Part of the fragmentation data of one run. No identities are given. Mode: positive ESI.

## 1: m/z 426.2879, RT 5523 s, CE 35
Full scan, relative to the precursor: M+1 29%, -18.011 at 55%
mz,intensity
131.0491,152
173.1067,96
192.9096,56
195.2138,53
207.1884,54
221.1880,95
262.1888,57
281.2935,197
313.1996,122
319.2574,140
341.1383,101
395.3017,122
408.0465,999

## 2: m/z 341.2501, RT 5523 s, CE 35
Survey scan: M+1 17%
mz,intensity
175.0096,62
307.2390,56
325.3839,999

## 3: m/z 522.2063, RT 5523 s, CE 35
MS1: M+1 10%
mz,intensity
234.6847,180
503.9326,701
505.2311,999

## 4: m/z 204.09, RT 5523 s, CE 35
mz,intensity
95.9644,127
114.0432,530
125.9409,156
137.9459,241
143.8979,139
150.0237,83
155.9366,182
167.9970,999
186.0760,323

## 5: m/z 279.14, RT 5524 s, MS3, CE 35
mz,intensity
94.9098,132
107.0982,96
109.0595,287
113.4038,70
119.1247,104
132.7752,83
136.9594,287
153.1463,124
161.0940,77
165.2188,73
168.9239,364
179.2630,96
183.0835,160
191.2187,96
192.9826,72
197.2742,134
215.0424,93
221.2536,877
237.1378,516
243.2609,140
251.2510,71
261.1979,999

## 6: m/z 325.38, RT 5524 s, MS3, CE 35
mz,intensity
122.9455,53
142.8933,64
156.9739,119
165.4041,93
167.1488,53
185.1919,147
211.3288,78
237.2995,68
243.2278,49
247.1113,173
249.8121,85
253.3475,67
259.4693,50
271.5508,82
297.3631,105
307.2498,999
308.6172,58

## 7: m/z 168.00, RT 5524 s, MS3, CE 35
mz,intensity
70.7871,62
97.5479,113
109.9772,946
122.0391,67
126.0393,633
126.9707,238
138.1331,364
140.1223,364
150.0070,999

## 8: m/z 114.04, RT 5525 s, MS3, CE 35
mz,intensity
95.9164,999

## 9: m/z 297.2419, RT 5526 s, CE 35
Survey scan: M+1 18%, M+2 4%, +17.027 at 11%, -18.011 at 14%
mz,intensity
138.8538,40
153.0079,47
197.0724,64
221.2442,62
237.2677,50
239.1448,75
261.2373,44
279.2432,999

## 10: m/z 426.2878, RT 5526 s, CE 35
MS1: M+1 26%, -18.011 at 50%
mz,intensity
144.8766,94
163.0494,130
185.1389,176
281.0889,74
296.1395,100
408.2171,999
409.2605,174
410.3160,92

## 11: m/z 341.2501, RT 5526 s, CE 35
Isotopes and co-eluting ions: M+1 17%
mz,intensity
123.0116,55
137.0556,41
301.3087,80
307.1822,91
325.2181,999

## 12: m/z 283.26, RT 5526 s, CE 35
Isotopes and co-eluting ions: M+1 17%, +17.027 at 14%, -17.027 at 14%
mz,intensity
94.9914,43
100.9570,63
115.0446,51
121.0399,114
135.1229,146
149.1660,44
165.2104,59
223.1301,113
225.0807,81
228.7854,46
247.1472,574
265.2006,999

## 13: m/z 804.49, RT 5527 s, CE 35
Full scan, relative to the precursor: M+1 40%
mz,intensity
269.2645,40
309.0596,120
339.4029,41
403.6773,40
453.2791,42
593.6895,81
603.0178,47
655.1578,76
683.3232,78
743.6982,44
787.3743,999

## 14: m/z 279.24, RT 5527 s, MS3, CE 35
mz,intensity
92.8669,221
94.9196,417
97.1167,109
106.9547,141
108.8052,85
118.9451,160
135.1732,464
136.9617,129
148.9126,437
151.2204,333
163.1651,235
168.9783,335
179.4093,120
183.1743,165
203.1120,793
219.1248,215
221.2016,999
233.1255,154
237.1339,261
242.9771,638
249.1758,93
261.3283,699

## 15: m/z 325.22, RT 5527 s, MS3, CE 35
mz,intensity
106.9794,85
109.0564,81
121.1111,58
122.8767,104
135.0329,65
142.9025,86
157.0084,108
162.3484,65
165.1208,179
168.9421,51
177.2596,61
181.2473,95
183.1571,94
195.1218,48
197.0969,99
219.3394,43
229.2254,100
247.2602,546
267.3954,185
289.3213,48
297.3397,139
307.2902,999

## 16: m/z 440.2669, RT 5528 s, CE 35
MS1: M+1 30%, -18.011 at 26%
mz,intensity
146.9739,200
159.1013,232
164.8206,275
179.1342,195
217.2543,220
233.2361,204
237.1418,190
244.0957,216
261.1507,283
290.1741,249
295.1565,199
324.7635,194
339.3461,356
350.3801,219
353.4182,448
379.3367,224
386.8903,570
395.9687,303
399.4778,182
421.1000,385
421.8037,711
422.4916,999

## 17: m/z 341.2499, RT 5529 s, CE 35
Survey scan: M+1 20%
mz,intensity
107.0727,55
149.1662,62
169.1536,73
223.1228,48
295.1320,54
323.3557,999

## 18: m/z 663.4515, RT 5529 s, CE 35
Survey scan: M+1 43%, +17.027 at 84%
mz,intensity
495.1191,49
551.4070,378
607.3768,999

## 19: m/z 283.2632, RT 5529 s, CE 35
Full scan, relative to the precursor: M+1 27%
mz,intensity
94.9018,119
101.0104,78
109.0806,50
114.9078,78
121.0163,50
135.1528,55
149.1161,135
150.9876,45
199.0484,63
225.1672,288
229.2574,48
239.2758,49
247.2065,471
265.2533,999
274.0213,42

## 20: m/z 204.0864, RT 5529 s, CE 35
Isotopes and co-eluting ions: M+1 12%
mz,intensity
95.9442,112
113.9673,852
126.0049,165
126.9677,44
137.9916,251
144.0606,164
149.9974,60
155.9650,158
167.9941,999
186.0604,330

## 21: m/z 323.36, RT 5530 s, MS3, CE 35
mz,intensity
120.9948,74
134.9863,329
143.0758,126
146.9836,178
155.0801,161
161.1742,80
165.2219,133
168.9614,451
183.0387,281
189.2656,75
191.2466,85
197.0588,278
221.1484,103
241.3970,111
245.4070,133
247.2875,179
265.3946,75
269.0696,119
281.1554,95
295.2340,331
305.3938,999
321.1576,74

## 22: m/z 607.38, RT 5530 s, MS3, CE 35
mz,intensity
495.2729,276
551.3232,999

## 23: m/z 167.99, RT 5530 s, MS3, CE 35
mz,intensity
109.9835,705
126.0414,515
126.9618,167
149.9869,999

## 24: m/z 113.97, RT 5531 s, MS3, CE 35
mz,intensity
95.9773,999

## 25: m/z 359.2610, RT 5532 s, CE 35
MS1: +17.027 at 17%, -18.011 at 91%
mz,intensity
251.3088,314
265.2612,175
340.7415,140
341.3694,999

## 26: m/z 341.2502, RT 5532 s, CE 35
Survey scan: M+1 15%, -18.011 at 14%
mz,intensity
134.9173,53
159.0585,55
169.1390,50
173.1034,43
247.3112,55
295.2523,48
323.3326,999
324.1713,42

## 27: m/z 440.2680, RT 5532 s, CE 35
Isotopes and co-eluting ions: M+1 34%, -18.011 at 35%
mz,intensity
159.0763,256
205.2596,93
216.8270,347
259.0310,468
262.7966,435
310.1025,323
316.7860,65
328.1303,407
370.2711,146
384.1120,999
397.2234,206
398.2684,178
422.1709,824
423.7779,349

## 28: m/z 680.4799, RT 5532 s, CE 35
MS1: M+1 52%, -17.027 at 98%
mz,intensity
229.9803,461
634.2513,265
660.2761,999
662.5331,305
663.6577,489

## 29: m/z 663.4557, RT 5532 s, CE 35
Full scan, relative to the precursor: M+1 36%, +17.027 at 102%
mz,intensity
495.3589,54
551.2938,515
607.3949,999

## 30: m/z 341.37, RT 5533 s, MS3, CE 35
mz,intensity
121.1699,201
135.0382,377
145.1265,191
149.2450,236
158.8596,105
163.0021,103
165.1063,84
173.0879,289
177.1809,82
187.2219,118
191.4755,141
201.3260,86
233.2558,999
235.2355,73
243.0488,110
247.1443,370
251.3516,614
257.2078,69
295.5054,69
299.3127,111
305.3389,95
323.2250,770

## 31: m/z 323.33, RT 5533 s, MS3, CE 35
mz,intensity
148.8942,54
157.1089,80
167.1127,86
168.9298,460
169.5360,111
170.9483,67
183.1443,164
197.2212,72
199.7001,147
211.1369,47
240.1445,50
245.1939,120
247.2514,270
253.5489,60
255.1118,91
265.4100,101
277.2097,127
287.2780,49
295.4099,245
303.1915,67
305.1941,999
306.1037,79

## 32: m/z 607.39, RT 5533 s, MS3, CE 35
mz,intensity
495.3616,309
551.3593,999

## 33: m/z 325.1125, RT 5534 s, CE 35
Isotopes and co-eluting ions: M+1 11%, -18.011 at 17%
mz,intensity
144.8774,45
247.1859,46
252.9485,41
258.8116,83
268.1820,999
269.2368,671
271.0248,148
289.0327,569
307.0842,166

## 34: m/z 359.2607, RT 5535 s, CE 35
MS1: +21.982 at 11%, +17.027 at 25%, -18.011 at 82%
mz,intensity
164.8482,43
207.1835,45
233.2601,73
247.2421,168
251.2174,390
265.2803,230
288.9138,49
314.9114,119
341.2631,999

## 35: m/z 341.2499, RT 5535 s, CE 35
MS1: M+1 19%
mz,intensity
120.9910,43
142.9396,54
173.0137,55
211.0406,75
247.3079,41
305.1300,64
323.2510,999

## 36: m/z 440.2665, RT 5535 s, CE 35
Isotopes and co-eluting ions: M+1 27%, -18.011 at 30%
mz,intensity
155.0661,119
161.0135,82
186.8501,168
189.2071,92
202.1691,68
221.2132,109
223.2229,64
229.2715,113
232.1387,67
277.2342,72
284.2511,71
286.2333,61
322.1626,209
341.2120,351
345.3719,98
346.0714,153
369.0435,92
373.1436,63
383.4572,111
421.2851,87
422.2466,999
423.2699,129

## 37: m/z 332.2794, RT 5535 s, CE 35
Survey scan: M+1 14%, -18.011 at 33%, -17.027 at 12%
mz,intensity
112.9138,48
127.1117,102
136.8199,74
150.8596,54
152.8668,58
163.0722,107
175.1848,73
178.1761,55
197.0315,91
212.1143,98
226.9947,74
251.2309,73
254.9621,102
279.3172,378
283.1447,164
296.1573,257
297.0794,69
301.1263,309
304.0152,79
314.2292,999
315.1015,270
323.4003,141

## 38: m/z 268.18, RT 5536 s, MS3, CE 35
mz,intensity
212.1432,999

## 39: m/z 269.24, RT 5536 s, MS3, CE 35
mz,intensity
212.1393,589
213.1379,999
237.1915,78
253.0347,140

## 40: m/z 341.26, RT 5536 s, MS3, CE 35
mz,intensity
120.8748,322
130.9757,130
144.8343,204
156.8655,377
233.3780,546
251.0486,999
295.0181,276
323.0793,737

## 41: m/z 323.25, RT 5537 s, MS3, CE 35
mz,intensity
143.1358,55
150.9595,55
155.0038,160
156.9782,75
161.2662,87
165.0624,53
167.1618,56
169.1202,376
179.0287,102
183.0949,351
245.2505,124
247.5918,94
257.2508,45
265.4023,45
277.3110,49
281.4153,65
287.1194,90
295.2451,227
303.2969,56
305.2002,999

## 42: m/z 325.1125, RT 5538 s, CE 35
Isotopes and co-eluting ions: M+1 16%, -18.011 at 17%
mz,intensity
162.8412,61
246.9130,46
258.8606,67
268.0999,999
269.2028,530
271.0375,138
289.1095,398
307.1804,225

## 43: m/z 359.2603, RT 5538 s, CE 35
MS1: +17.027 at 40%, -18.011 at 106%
mz,intensity
251.3107,211
265.2864,158
341.3362,999

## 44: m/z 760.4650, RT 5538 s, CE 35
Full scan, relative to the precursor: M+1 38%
mz,intensity
269.2885,43
277.2421,51
308.9894,66
357.2156,116
419.4809,64
435.5013,50
462.8450,48
508.8291,40
548.6349,138
639.0225,287
680.9134,53
699.5425,81
742.6501,418
743.3608,999

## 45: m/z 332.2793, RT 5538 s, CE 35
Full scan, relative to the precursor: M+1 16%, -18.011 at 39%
mz,intensity
133.1696,49
175.8913,64
180.0923,68
221.1547,101
223.1406,97
237.1881,100
255.1259,49
279.2046,321
283.2791,95
296.0642,189
305.2704,134
314.2926,999
315.2854,250

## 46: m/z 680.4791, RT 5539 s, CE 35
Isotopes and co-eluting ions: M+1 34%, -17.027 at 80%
mz,intensity
234.1430,102
259.3050,255
339.3853,76
347.1218,74
432.7702,105
443.2127,96
479.3535,93
484.5536,182
486.7119,180
501.3159,124
526.5531,90
566.3771,143
590.2972,335
595.2991,182
601.7109,135
606.4355,221
609.5231,98
615.3090,173
645.1931,299
661.9501,138
663.2231,999
664.8430,280

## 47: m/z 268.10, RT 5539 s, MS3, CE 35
mz,intensity
212.1411,999
252.1390,68

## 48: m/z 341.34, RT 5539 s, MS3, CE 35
mz,intensity
118.7367,83
120.9091,160
131.0708,85
135.2563,90
145.0631,62
149.0989,89
156.9996,63
158.9046,57
169.2825,61
173.2284,52
181.2051,161
186.0709,126
187.1537,138
201.1321,134
233.2306,486
241.3829,64
243.1793,60
247.4097,178
251.2563,999
259.1453,81
285.5594,54
297.1609,54

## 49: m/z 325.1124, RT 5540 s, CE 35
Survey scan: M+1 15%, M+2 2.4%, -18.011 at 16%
mz,intensity
145.0105,54
162.9146,51
212.1637,57
247.1696,42
258.7569,42
268.1710,999
269.1598,581
271.0641,98
288.2742,95
288.9287,474
307.1303,159

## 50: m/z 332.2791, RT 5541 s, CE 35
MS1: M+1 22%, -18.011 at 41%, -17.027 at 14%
mz,intensity
122.9425,205
143.1449,117
157.0808,135
157.9109,134
168.9431,146
196.7769,166
221.1147,72
223.0594,68
229.1381,104
239.1496,217
257.7535,127
261.2211,100
265.1858,124
269.0935,211
272.3379,72
279.2101,524
283.1182,341
287.2697,112
297.2664,210
300.7833,239
314.1947,999
315.1655,657

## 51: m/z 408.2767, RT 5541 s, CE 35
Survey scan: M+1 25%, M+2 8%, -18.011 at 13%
mz,intensity
135.1171,335
136.9855,249
182.7972,282
197.2258,386
209.1443,330
219.1560,264
223.2020,290
239.1132,244
282.2786,228
286.9053,693
318.2921,309
318.9181,348
322.2812,401
329.6958,233
336.1608,230
337.2591,278
341.3671,614
355.3660,898
359.0977,999
372.0642,237
373.2175,717
391.4158,236

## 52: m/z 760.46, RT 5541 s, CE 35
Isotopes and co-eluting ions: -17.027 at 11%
mz,intensity
252.2106,47
264.8732,47
300.3435,64
353.1016,83
375.3715,74
417.2709,64
515.0444,117
612.5880,55
668.0717,52
743.2267,999

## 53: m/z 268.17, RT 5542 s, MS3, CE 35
mz,intensity
212.1315,999

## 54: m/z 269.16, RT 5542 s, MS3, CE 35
mz,intensity
166.1202,60
212.0013,142
213.1704,999
253.3319,54

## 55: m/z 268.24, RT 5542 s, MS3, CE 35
mz,intensity
212.0771,999
252.1715,58

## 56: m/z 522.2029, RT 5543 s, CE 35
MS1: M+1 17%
mz,intensity
236.1861,280
287.2753,644
325.3116,280
360.2195,999
421.7682,317
447.3901,148
474.2049,323

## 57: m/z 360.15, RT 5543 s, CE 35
mz,intensity
163.0581,58
251.2819,178
252.2780,91
275.1518,43
288.8072,145
310.8451,44
324.9822,714
332.2612,55
341.3643,999
342.2686,773

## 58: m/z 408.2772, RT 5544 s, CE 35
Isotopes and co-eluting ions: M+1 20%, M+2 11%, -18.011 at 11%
mz,intensity
281.3087,225
283.2823,281
337.4062,231
343.3681,102
355.3098,253
358.8162,110
373.0354,217
374.2801,219
390.1736,627
391.1317,999

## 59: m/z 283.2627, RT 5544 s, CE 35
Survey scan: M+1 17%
mz,intensity
92.8791,41
101.0205,121
109.0451,122
121.1207,75
135.0055,61
150.8485,53
225.0839,118
227.0908,51
247.1600,466
265.2581,999

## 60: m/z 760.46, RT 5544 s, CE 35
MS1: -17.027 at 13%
mz,intensity
311.0407,106
373.0971,66
375.3500,87
381.1398,66
400.9765,46
411.7034,108
417.1166,173
419.2365,151
444.4837,54
504.9824,153
551.1226,96
637.1470,175
639.0230,102
658.6097,66
699.0618,80
719.1822,40
734.5923,131
741.8499,60
743.1165,999
743.7582,240

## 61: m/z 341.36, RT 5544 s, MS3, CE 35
mz,intensity
119.0558,118
133.0442,389
135.3664,324
145.1831,76
149.1713,182
227.2653,118
233.3445,999
251.3239,181
303.0544,355

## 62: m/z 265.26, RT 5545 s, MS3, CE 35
mz,intensity
81.1315,241
107.1255,46
110.7701,52
114.8995,78
122.8228,132
130.9144,150
135.1785,109
138.8433,111
149.0004,49
151.1617,79
161.3707,62
164.9074,135
171.3131,96
195.1967,105
198.8210,138
219.2043,53
223.0947,170
238.0752,105
244.9888,79
247.0701,999

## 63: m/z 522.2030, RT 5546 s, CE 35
mz,intensity
226.8879,999
464.2061,691
504.3173,555

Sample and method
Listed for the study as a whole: food metagenome, blank sample
MS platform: LTQ-FT (Thermo Fisher Scientific)
Sample: organism: food metagenome; food: Honey
Title: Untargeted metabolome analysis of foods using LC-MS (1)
